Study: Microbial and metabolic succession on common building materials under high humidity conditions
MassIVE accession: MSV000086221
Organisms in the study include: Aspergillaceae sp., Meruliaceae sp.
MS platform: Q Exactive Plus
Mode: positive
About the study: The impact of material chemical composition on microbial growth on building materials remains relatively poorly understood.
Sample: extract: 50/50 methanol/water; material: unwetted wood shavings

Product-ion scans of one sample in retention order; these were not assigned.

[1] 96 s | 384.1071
(384.1070, 48) (233.0637, 6) (232.0600, 100) (231.0529, 3) (222.1346, 48) (160.0752, 9) (96.0441, 2)

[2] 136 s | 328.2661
(286.2191, 8) (247.0614, 4) (241.9782, 4) (229.1538, 5) (165.9780, 4) (123.0439, 7) (117.0729, 18) (98.9840, 99) (93.0362, 6) (75.0260, 100) (65.9880, 4) (64.0882, 3)

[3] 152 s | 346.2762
(328.2844, 2) (304.2292, 24) (287.2228, 7) (286.2188, 56) (242.2301, 3) (230.2117, 6) (123.0437, 3) (117.0728, 15) (93.0366, 9) (75.0259, 100)

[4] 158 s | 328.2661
(304.2313, 7) (286.2207, 15) (201.0543, 12) (185.1240, 3) (137.0236, 6) (123.0441, 18) (117.0729, 12) (98.9841, 98) (93.0366, 3) (89.0416, 4) (80.0387, 2) (75.0261, 100)

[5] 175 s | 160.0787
(141.9583, 11) (136.0422, 5) (133.0646, 9) (127.9791, 6) (118.0316, 28) (117.0710, 2) (114.9641, 3) (114.0912, 2) (113.9634, 100) (101.0594, 3) (97.9686, 20) (92.0524, 14) (75.0259, 17) (74.0419, 3) (72.9370, 13) (56.9424, 6)

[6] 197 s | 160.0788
(141.9583, 12) (136.0421, 3) (133.0646, 7) (131.9740, 2) (127.9790, 7) (118.0316, 19) (114.9660, 3) (113.9635, 100) (97.9686, 24) (92.0525, 9) (75.0260, 11) (74.0419, 2) (72.9370, 14) (56.9424, 7)

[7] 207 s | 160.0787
(141.9585, 11) (136.0422, 4) (133.0648, 7) (127.9792, 7) (118.0318, 20) (114.9656, 3) (113.9636, 100) (97.9687, 25) (92.0526, 11) (75.0260, 14) (74.0419, 3) (72.9371, 14) (56.9425, 7)

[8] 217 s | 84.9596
(84.9594, 28) (67.0542, 34) (67.0165, 16) (61.9827, 11) (56.9649, 100)

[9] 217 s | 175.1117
(159.9455, 4) (159.0800, 2) (150.0264, 7) (149.0232, 100) (141.9585, 6) (135.9453, 3) (130.9787, 4) (128.9506, 10) (118.0317, 9) (117.9347, 5) (114.9714, 3) (113.9635, 12) (97.9685, 4) (96.9608, 10) (75.0259, 6) (72.9369, 3) (59.0492, 2) (55.9346, 3)

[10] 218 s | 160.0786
(141.9585, 12) (136.0421, 3) (133.0645, 6) (127.9792, 6) (118.0317, 16) (114.9651, 2) (113.9636, 100) (97.9687, 25) (92.0525, 8) (75.0260, 11) (72.9371, 13) (56.9424, 8)

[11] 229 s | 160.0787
(141.9584, 12) (136.0423, 4) (133.0646, 8) (127.9791, 6) (118.0317, 23) (117.0696, 2) (114.9651, 3) (113.9635, 100) (97.9686, 30) (92.0524, 12) (90.9475, 2) (75.0259, 16) (74.0419, 4) (72.9370, 12) (56.9424, 8)

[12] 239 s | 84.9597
(84.9596, 31) (67.0541, 89) (67.0164, 39) (57.0337, 22) (56.9648, 100)

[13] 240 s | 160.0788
(141.9585, 12) (136.0424, 3) (133.0647, 7) (127.9793, 7) (118.0317, 22) (114.9648, 3) (113.9636, 100) (97.9686, 26) (92.0525, 12) (75.0260, 15) (74.0420, 2) (72.9371, 15) (56.9425, 7)

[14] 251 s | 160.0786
(141.9583, 13) (136.0422, 3) (133.0644, 5) (127.9790, 6) (118.0316, 17) (114.9654, 3) (113.9634, 100) (97.9685, 26) (92.0524, 9) (75.0259, 11) (74.0420, 2) (72.9370, 14) (56.9424, 7)

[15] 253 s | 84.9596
(84.9595, 35) (67.0541, 35) (67.0165, 19) (56.9673, 15) (56.9648, 100)

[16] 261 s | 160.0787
(141.9583, 13) (136.0421, 4) (133.0645, 7) (131.9742, 2) (127.9791, 6) (118.0316, 19) (114.9645, 3) (113.9635, 100) (101.0594, 2) (97.9686, 26) (92.0524, 12) (75.0259, 13) (74.0419, 2) (72.9370, 12) (56.9424, 8)

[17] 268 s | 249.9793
(176.1198, 6) (162.0995, 14) (161.0959, 100) (160.1246, 5) (149.0232, 4) (133.1008, 2) (133.0649, 2) (120.0568, 3) (119.0810, 2) (118.0777, 27)

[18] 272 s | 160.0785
(141.9585, 12) (136.0424, 3) (133.0645, 6) (127.9791, 7) (118.0317, 19) (114.9654, 3) (113.9635, 100) (97.9686, 25) (92.0524, 10) (75.0260, 12) (74.0418, 2) (72.9370, 14) (56.9424, 9)

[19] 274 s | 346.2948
(346.2940, 94) (328.2829, 12) (328.2455, 6) (310.2370, 3) (304.2293, 24) (287.2220, 3) (286.2519, 2) (286.2192, 61) (242.2290, 2) (230.2118, 3) (181.0494, 3) (151.0385, 6) (117.0728, 15) (93.0363, 8) (75.0260, 100)

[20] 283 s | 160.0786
(141.9585, 12) (136.0423, 4) (133.0646, 5) (131.9743, 2) (127.9792, 7) (118.0317, 19) (114.9668, 2) (113.9635, 100) (97.9686, 27) (92.0525, 10) (75.0260, 12) (74.0420, 2) (72.9370, 14) (56.9424, 8)

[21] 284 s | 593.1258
(535.1205, 6) (351.0522, 5) (323.0551, 5) (313.0670, 5) (301.0706, 22) (289.0708, 23) (228.9421, 5) (215.9787, 4) (165.0549, 6) (147.0439, 19) (123.0440, 100) (75.0350, 4) (73.0465, 4) (63.9491, 4)

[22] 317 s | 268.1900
(249.9799, 14) (244.9742, 5) (240.9801, 10) (227.9662, 10) (226.9632, 100) (224.9482, 4) (218.9514, 2) (208.9526, 4) (195.1011, 55) (177.0907, 34) (161.0964, 3) (98.9839, 17) (95.0492, 2)

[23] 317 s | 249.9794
(226.9634, 30) (176.1194, 6) (162.0990, 14) (161.0957, 100) (160.1244, 6) (150.0675, 2) (149.0234, 6) (133.0644, 5) (120.0570, 4) (118.0775, 26)

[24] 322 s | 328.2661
(286.2208, 10) (253.9374, 3) (246.8623, 14) (137.0032, 3) (123.0441, 13) (117.0729, 5) (98.9839, 100) (94.8833, 3) (93.0366, 6) (89.0411, 2) (88.0759, 3) (75.0259, 82)

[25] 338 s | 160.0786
(141.9584, 13) (136.0422, 3) (133.0646, 5) (131.9738, 2) (127.9792, 7) (118.0318, 19) (114.9659, 3) (113.9636, 100) (97.9687, 27) (92.0525, 10) (75.0260, 13) (74.0419, 2) (72.9371, 13) (56.9425, 8)

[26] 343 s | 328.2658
(286.2204, 14) (247.0587, 4) (246.8625, 5) (218.8682, 4) (167.8421, 3) (117.0729, 7) (98.9839, 100) (93.0362, 7) (75.0259, 98)

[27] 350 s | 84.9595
(84.9597, 24) (67.0541, 78) (67.0165, 31) (57.0700, 15) (56.9649, 100)

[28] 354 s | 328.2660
(304.2299, 5) (286.2190, 6) (274.8042, 4) (247.0631, 3) (246.8623, 7) (218.8687, 4) (145.0522, 3) (117.0727, 16) (98.9840, 100) (93.0362, 3) (79.8832, 3) (75.0259, 84)

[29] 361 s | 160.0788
(141.9584, 11) (136.0420, 5) (133.0645, 6) (127.9791, 8) (118.0316, 22) (114.9661, 3) (113.9635, 100) (97.9686, 27) (92.0524, 11) (75.0260, 15) (74.0419, 3) (72.9370, 12) (56.9424, 8)

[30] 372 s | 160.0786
(141.9584, 11) (136.0423, 4) (133.0646, 7) (127.9792, 7) (118.0317, 23) (114.9655, 3) (113.9635, 100) (97.9686, 27) (92.0525, 11) (75.0260, 14) (74.0420, 3) (72.9370, 14) (56.9424, 8)

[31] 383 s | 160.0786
(141.9585, 12) (136.0425, 3) (133.0647, 6) (127.9793, 7) (118.0318, 20) (114.9663, 3) (113.9637, 100) (97.9687, 23) (92.0526, 12) (75.0260, 13) (74.0420, 3) (72.9371, 13) (56.9425, 7)

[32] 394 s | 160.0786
(141.9584, 12) (136.0424, 5) (133.0647, 8) (131.9737, 2) (127.9792, 7) (118.0317, 27) (117.0693, 2) (114.9665, 3) (113.9635, 100) (97.9686, 28) (92.0524, 15) (75.0260, 18) (74.0420, 3) (72.9370, 14) (56.9424, 9)

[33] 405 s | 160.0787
(141.9584, 10) (136.0423, 6) (133.0645, 9) (131.9739, 2) (127.9791, 6) (118.0317, 37) (114.9653, 2) (113.9635, 100) (97.9686, 22) (93.0365, 2) (92.0524, 20) (75.0260, 24) (74.0419, 4) (72.9370, 14) (56.9424, 8)

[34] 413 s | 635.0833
(562.8730, 8) (448.6865, 7) (440.4114, 9) (354.9893, 25) (345.0032, 34) (330.9885, 100) (329.9824, 9) (326.9939, 35) (314.9952, 10) (288.8750, 8) (284.9847, 8) (158.8217, 7) (139.0400, 8) (123.0436, 46) (79.9590, 6)

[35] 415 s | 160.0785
(160.0775, 7) (141.9585, 6) (136.0423, 19) (133.0647, 20) (127.9788, 5) (118.0317, 100) (117.0715, 4) (113.9636, 60) (101.0596, 2) (97.9688, 13) (95.0852, 4) (93.0363, 5) (92.0525, 56) (76.0253, 2) (75.0260, 65) (74.0419, 10) (72.9369, 8) (56.9422, 4)

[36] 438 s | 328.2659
(310.2727, 21) (304.2281, 4) (292.2620, 4) (286.2196, 13) (233.0347, 3) (174.9915, 4) (151.0387, 7) (134.0817, 4) (117.0728, 17) (98.9840, 94) (93.0362, 5) (80.0916, 3) (75.0260, 100) (72.0860, 3) (52.9465, 2)

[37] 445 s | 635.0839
(544.0175, 6) (358.7811, 6) (354.9881, 26) (345.0023, 8) (330.9884, 100) (326.9958, 11) (314.9926, 10) (284.9843, 10) (210.9678, 9) (123.0441, 23) (53.9723, 4)

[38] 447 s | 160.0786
(160.0777, 4) (141.9586, 6) (136.0424, 18) (133.0645, 15) (127.9796, 4) (118.0317, 100) (117.0728, 3) (114.0912, 4) (113.9636, 57) (101.0597, 4) (97.9688, 9) (93.0365, 5) (92.0525, 46) (89.0417, 3) (75.0260, 61) (74.0420, 8) (72.9371, 7) (56.9423, 4)

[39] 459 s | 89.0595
(72.0805, 10) (72.0443, 29) (70.0650, 14) (61.0285, 100)

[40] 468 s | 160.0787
(141.9585, 8) (136.0424, 21) (133.0647, 17) (127.9792, 4) (118.0318, 100) (117.0703, 4) (113.9636, 67) (101.0596, 4) (97.9687, 17) (95.0853, 4) (93.0366, 7) (92.0525, 53) (89.0416, 5) (76.0256, 2) (75.0260, 70) (74.0419, 12) (72.9371, 8) (56.9424, 6)

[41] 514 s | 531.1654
(269.0800, 3) (257.0801, 12) (207.0649, 38) (181.0500, 2) (175.0384, 16) (147.0440, 11) (123.0439, 100)

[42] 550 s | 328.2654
(311.0909, 7) (287.0550, 23) (286.2188, 8) (261.0756, 15) (195.0650, 8) (151.0391, 9) (137.0727, 4) (123.0440, 8) (117.0728, 8) (98.9839, 100) (81.9286, 4) (75.0959, 4) (75.0259, 85) (61.9011, 4) (56.0509, 4)

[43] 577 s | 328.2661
(286.2185, 10) (192.0779, 36) (177.0544, 25) (151.0392, 6) (117.0726, 7) (100.0639, 5) (98.9839, 86) (93.0364, 7) (75.0259, 100)

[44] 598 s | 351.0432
(351.0435, 100) (336.0207, 24) (335.0261, 8) (259.0581, 2) (181.0859, 4) (167.0691, 3) (139.0384, 4) (109.1011, 2)

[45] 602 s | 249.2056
(208.0692, 2) (207.0651, 7) (176.1199, 4) (162.0995, 4) (161.0960, 100) (160.1248, 3) (133.1011, 3) (133.0644, 3) (118.0775, 27) (107.0488, 2) (59.0494, 38) (57.0699, 3)

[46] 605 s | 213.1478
(213.1452, 59) (195.1377, 30) (159.1166, 30) (149.1322, 63) (135.1163, 58) (133.1010, 27) (131.9295, 46) (121.1012, 42) (117.0696, 24) (109.1010, 24) (107.0853, 30) (95.0854, 44) (93.0699, 63) (83.0853, 24) (81.0697, 100) (81.0333, 30) (79.0538, 27) (67.0541, 73)

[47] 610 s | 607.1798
(340.8930, 6) (313.0389, 7) (303.0496, 14) (273.0768, 9) (248.9106, 6) (177.0903, 11) (171.1505, 6) (164.0349, 5) (123.0437, 100) (115.8652, 6)

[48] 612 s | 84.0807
(84.0806, 100) (56.0497, 82)

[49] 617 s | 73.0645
(73.0648, 100) (55.1641, 13)

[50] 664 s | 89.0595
(89.0596, 17) (72.0806, 30) (72.0443, 100) (70.0651, 65) (61.0285, 33)

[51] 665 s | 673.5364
(458.2540, 2) (328.2656, 10) (304.2300, 8) (286.2187, 20) (220.8065, 2) (117.0729, 27) (93.0365, 5) (75.0260, 100)

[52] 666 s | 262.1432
(262.1434, 100) (258.1517, 24) (236.1092, 5) (234.0942, 5) (221.1192, 5) (214.7745, 4) (203.1793, 4) (166.9459, 4) (161.0961, 23) (159.0621, 3) (113.9638, 17) (93.0367, 7) (89.0414, 5) (80.9886, 3) (76.0254, 3) (75.0259, 96) (68.0819, 3) (57.0699, 4)

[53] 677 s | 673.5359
(328.2656, 7) (304.2298, 9) (286.2186, 20) (117.0728, 30) (93.0364, 6) (89.0414, 3) (75.0260, 100)

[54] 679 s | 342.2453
(301.1413, 40) (163.0754, 10) (136.8406, 5) (117.0729, 20) (109.1012, 6) (105.0334, 7) (76.9471, 4) (75.0260, 100) (60.0922, 5)

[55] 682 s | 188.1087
(188.1070, 14) (173.0829, 13) (171.0734, 4) (169.0959, 4) (161.9464, 4) (147.9307, 15) (146.0597, 3) (145.0592, 44) (106.9042, 13) (105.9536, 12) (102.0366, 7) (97.1013, 4) (81.0695, 4) (77.0216, 5) (75.0260, 38) (70.0478, 5) (69.0447, 100) (67.0541, 4)

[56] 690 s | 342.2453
(301.1401, 35) (186.9044, 6) (173.1763, 7) (163.0754, 9) (117.0730, 15) (112.8577, 7) (105.0333, 8) (104.0527, 7) (93.0363, 7) (75.0261, 100) (71.8987, 6) (60.9580, 6)

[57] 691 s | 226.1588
(226.1585, 100) (186.2213, 16) (181.0487, 3) (175.9170, 1) (155.0696, 2) (143.9586, 15) (140.9943, 1) (140.0461, 1) (139.9873, 1) (127.9748, 1) (126.9671, 2) (117.9797, 11) (116.9721, 2) (115.9638, 5) (114.9560, 7) (99.9690, 19) (98.9612, 3) (75.9947, 1)

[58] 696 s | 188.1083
(188.1079, 15) (171.0748, 5) (169.0955, 4) (147.9309, 14) (145.0590, 25) (106.9042, 17) (105.9532, 8) (102.0367, 4) (77.0218, 6) (75.0260, 34) (70.0478, 4) (69.0447, 100)

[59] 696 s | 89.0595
(72.0441, 100) (70.0650, 47) (61.0283, 34)

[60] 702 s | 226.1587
(226.1587, 100) (186.2218, 71) (181.0490, 9) (143.9589, 42) (140.0464, 9) (129.9802, 10) (118.0448, 6) (117.9794, 44) (115.9636, 8) (114.9559, 14) (99.9691, 74) (98.9615, 11) (83.0539, 5) (81.0690, 5) (71.0857, 6)

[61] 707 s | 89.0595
(72.0804, 37) (72.0441, 100) (70.0649, 53) (61.0284, 43)

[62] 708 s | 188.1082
(188.1068, 5) (173.0831, 7) (169.0966, 6) (147.9306, 13) (147.1401, 3) (145.0591, 36) (106.9041, 8) (105.9537, 15) (90.0725, 3) (84.0594, 4) (75.0260, 38) (70.0481, 7) (69.0447, 100) (66.0884, 3) (55.0251, 3)

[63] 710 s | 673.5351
(360.2381, 2) (328.2653, 11) (304.2294, 9) (286.2192, 21) (117.0728, 33) (93.0365, 6) (89.0413, 4) (76.0253, 2) (75.0259, 100)

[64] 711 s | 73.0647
(73.0646, 100) (69.5250, 18)

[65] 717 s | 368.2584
(368.2585, 100) (327.0797, 11) (275.1522, 8) (215.1873, 6) (191.2400, 7) (186.2210, 8) (148.0955, 7) (124.8798, 6) (65.0419, 5) (51.0156, 5)

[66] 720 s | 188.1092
(188.1080, 6) (173.0832, 8) (147.9311, 10) (145.0593, 36) (123.9643, 6) (106.9040, 22) (105.9534, 9) (89.0785, 5) (75.0260, 54) (69.0447, 100) (58.9982, 5) (55.0188, 5)

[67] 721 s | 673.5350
(328.2653, 11) (304.2296, 8) (287.2219, 3) (286.2188, 21) (117.0728, 33) (93.0364, 7) (89.0415, 4) (75.0260, 100)

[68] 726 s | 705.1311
(699.7068, 3) (682.9398, 3) (501.8920, 3) (328.2667, 13) (304.2307, 4) (286.2196, 11) (239.7319, 2) (226.1795, 11) (193.8685, 2) (176.8080, 2) (117.0728, 38) (93.0365, 5) (89.0416, 3) (76.0257, 3) (75.0260, 100)

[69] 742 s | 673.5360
(328.2652, 11) (304.2295, 9) (287.2224, 3) (286.2191, 17) (117.0729, 32) (93.0366, 7) (89.0416, 4) (76.0255, 2) (75.0260, 100)

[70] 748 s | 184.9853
(169.0784, 10) (168.1016, 3) (167.0995, 100) (143.0633, 46) (99.9688, 3) (75.0260, 16) (69.0447, 12)

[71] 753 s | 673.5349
(328.2655, 9) (304.2294, 11) (286.2192, 21) (117.0728, 33) (93.0367, 6) (89.0415, 4) (75.0260, 100)

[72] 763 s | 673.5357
(328.2663, 9) (304.2292, 9) (286.2190, 20) (117.0728, 35) (93.0364, 5) (75.0260, 100)

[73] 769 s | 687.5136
(431.0870, 22) (362.0258, 25) (361.0249, 73) (360.0272, 53) (359.0272, 53) (357.0654, 40) (356.0687, 26) (355.0692, 21) (344.0153, 30) (343.0150, 100) (342.0169, 59) (341.0165, 63) (287.0067, 19) (285.0089, 23) (225.0418, 26) (221.0841, 43) (149.0446, 44) (117.0728, 21)

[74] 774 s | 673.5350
(328.2658, 10) (304.2307, 11) (286.2193, 19) (117.0729, 35) (93.0366, 6) (89.0417, 3) (75.0260, 100)
